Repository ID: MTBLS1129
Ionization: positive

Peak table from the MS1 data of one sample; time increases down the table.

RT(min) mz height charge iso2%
7.70 780.836 9.8e3 - -
7.70 623.315 2.5e4 - -
7.70 848.539 1.4e4 1 -
7.72 339.288 2.7e4 1 -
7.72 357.300 1.4e4 - -
7.72 537.338 2.8e4 - -
7.72 429.297 1.9e4 1 -
7.73 407.314 1.7e4 1 -
7.73 485.358 1.5e4 1 -
7.73 353.264 1.2e4 - -
7.73 494.316 9.1e3 - -
7.74 415.233 9.9e3 1 -
7.74 185.114 9.2e3 - -
7.79 510.355 4.7e4 1 4
7.79 210.127 9.9e3 1 -
7.80 574.382 5.1e4 1 -
7.80 104.105 8.7e3 - -
7.81 552.401 1.1e5 1 4
7.81 331.262 5.5e4 1 -
7.82 375.225 3.7e4 1 -
7.82 512.504 2.4e4 1 7
7.82 387.182 1.3e4 1 35
7.83 339.288 1.1e5 1 -
7.83 357.299 7.0e4 1 -
7.83 265.250 5.0e4 - -
7.83 379.282 4.6e4 1 -
7.83 247.241 1.8e4 - -
7.83 441.252 9.9e3 1 -
7.83 266.257 8.7e3 - -
7.83 536.370 9.8e4 - -
7.83 558.352 4.0e4 1 -
7.83 537.355 3.1e4 - -
7.85 363.182 4.5e4 1 35
7.85 578.418 3.8e4 1 -
7.85 600.399 2.1e4 1 8
7.85 351.225 1.7e4 1 -
7.85 289.250 1.2e4 1 -
7.87 559.130 2.5e4 1 31
7.87 371.100 1.4e4 1 23
7.87 355.068 1.1e4 1 -
